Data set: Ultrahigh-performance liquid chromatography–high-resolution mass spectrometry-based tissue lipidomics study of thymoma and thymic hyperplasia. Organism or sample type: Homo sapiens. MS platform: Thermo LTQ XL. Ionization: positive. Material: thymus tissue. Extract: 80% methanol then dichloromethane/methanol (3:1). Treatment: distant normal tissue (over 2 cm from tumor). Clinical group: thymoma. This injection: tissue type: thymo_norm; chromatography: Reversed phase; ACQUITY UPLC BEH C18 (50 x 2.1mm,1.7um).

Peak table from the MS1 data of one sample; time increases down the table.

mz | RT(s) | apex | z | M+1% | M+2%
612.590 | 448 | 7.5e3 | - | - | -
660.554 | 449 | 2.3e4 | 1 | 50 | -
748.584 | 449 | 1.8e4 | 1 | 55 | -
705.638 | 449 | 1.1e4 | 1 | 45 | -
798.598 | 450 | 1.0e5 | 1 | 43 | 11
904.534 | 450 | 7.5e3 | 1 | 59 | -
796.581 | 451 | 1.9e4 | - | - | -
861.616 | 451 | 1.0e4 | 1 | 32 | -
780.632 | 451 | 8.5e3 | - | - | -
904.664 | 451 | 7.4e3 | - | - | -
744.553 | 452 | 1.0e5 | 1 | 35 | 7
933.621 | 452 | 2.7e4 | 1 | 30 | -
904.631 | 452 | 2.0e4 | 1 | 45 | -
909.541 | 452 | 1.5e4 | - | - | -
196.785 | 452 | 1.4e4 | - | - | -
569.559 | 452 | 8.5e3 | 1 | 36 | -
789.609 | 452 | 7.5e3 | 1 | 76 | -
100.734 | 453 | 2.5e4 | - | - | -
887.560 | 453 | 2.2e4 | - | - | -
824.612 | 453 | 2.1e4 | 1 | 47 | -
957.523 | 453 | 1.7e4 | 1 | 50 | 20
524.502 | 454 | 3.2e4 | 1 | 32 | -
758.545 | 454 | 2.4e4 | - | - | -
860.613 | 454 | 1.9e4 | - | - | -
627.532 | 454 | 1.8e4 | 1 | 39 | -
932.619 | 455 | 4.8e4 | - | - | -
930.602 | 455 | 1.8e4 | 1 | 52 | -
864.593 | 455 | 7.9e3 | - | - | -
910.545 | 456 | 9.3e3 | - | - | -
904.519 | 456 | 7.9e3 | - | - | -
904.563 | 457 | 2.2e4 | - | - | -
196.778 | 457 | 1.1e4 | - | - | -
748.526 | 457 | 1.0e4 | 1 | 57 | -
770.567 | 457 | 1.0e4 | 1 | 69 | -
904.642 | 457 | 1.3e4 | - | - | -
888.564 | 457 | 1.3e4 | - | - | -
731.604 | 457 | 1.2e4 | 1 | 45 | -
784.621 | 458 | 4.9e4 | - | - | -
784.547 | 458 | 4.5e4 | - | - | -
792.550 | 458 | 3.4e4 | - | - | -
766.571 | 458 | 1.2e4 | 1 | 53 | -
784.510 | 459 | 1.5e4 | - | - | -
784.490 | 459 | 1.3e4 | - | - | -
494.563 | 459 | 7.5e3 | - | - | -
794.727 | 460 | 7.6e3 | - | - | -
785.624 | 462 | 2.4e4 | 1 | 26 | -
575.470 | 462 | 1.4e4 | - | - | -
900.550 | 462 | 7.5e3 | - | - | -
784.637 | 463 | 1.9e4 | 1 | 48 | 32
784.691 | 463 | 1.3e4 | 1 | 51 | -
196.148 | 463 | 1.3e4 | - | - | -
784.472 | 463 | 1.1e4 | 1 | 51 | -
198.684 | 463 | 9.6e3 | - | - | -
196.786 | 464 | 1.8e4 | - | - | -
788.593 | 464 | 1.6e4 | - | - | -
738.502 | 464 | 1.3e4 | 1 | 42 | -
785.637 | 464 | 1.2e4 | - | - | -
716.564 | 464 | 8.9e3 | - | - | -
784.749 | 464 | 7.3e3 | - | - | -
784.529 | 465 | 2.3e4 | 1 | 43 | -
784.674 | 465 | 1.6e4 | 1 | 51 | -
575.478 | 465 | 1.6e4 | 1 | 32 | -
784.453 | 465 | 1.1e4 | - | - | -
749.613 | 465 | 9.0e3 | 1 | 59 | -
563.532 | 465 | 8.2e3 | - | - | -
716.478 | 465 | 8.0e3 | - | - | -
794.714 | 465 | 7.7e3 | - | - | -
784.640 | 466 | 1.7e4 | 1 | 55 | -
810.632 | 466 | 1.3e4 | 1 | 41 | -
810.564 | 466 | 1.1e4 | 1 | 49 | 42
682.539 | 467 | 2.2e4 | 1 | 54 | -
742.507 | 467 | 9.9e3 | - | - | -
746.538 | 467 | 7.6e3 | - | - | -
601.485 | 467 | 7.3e3 | - | - | -
766.557 | 468 | 6.3e4 | 1 | 45 | -
710.570 | 468 | 1.5e4 | 1 | 44 | -
198.680 | 468 | 1.1e4 | - | - | -
589.547 | 468 | 7.9e3 | - | - | -
692.558 | 470 | 6.9e4 | 1 | 33 | -
822.597 | 471 | 1.9e4 | 1 | 54 | -
588.544 | 472 | 1.6e4 | - | - | -
198.673 | 472 | 7.1e3 | - | - | -
743.603 | 475 | 2.7e4 | 1 | 50 | 12
908.618 | 475 | 1.8e4 | 1 | 61 | -
785.622 | 475 | 7.2e3 | - | - | -
800.613 | 476 | 3.5e4 | - | - | -
111.091 | 476 | 1.7e4 | - | - | -
544.455 | 476 | 8.8e3 | - | - | -
638.212 | 476 | 7.6e3 | 1 | 63 | -
177.033 | 477 | 9.5e4 | 1 | 3 | -
430.407 | 477 | 1.1e4 | - | - | -
614.174 | 477 | 9.2e3 | 1 | 36 | -
251.143 | 478 | 9.7e3 | - | - | -
807.634 | 478 | 7.6e3 | 1 | 60 | -
750.542 | 479 | 5.2e4 | 1 | 41 | 9
562.529 | 479 | 2.0e4 | - | - | -
634.605 | 479 | 7.3e3 | - | - | -
123.055 | 480 | 4.4e4 | - | - | -
280.162 | 480 | 8.2e3 | - | - | -
171.149 | 481 | 3.9e4 | - | - | -
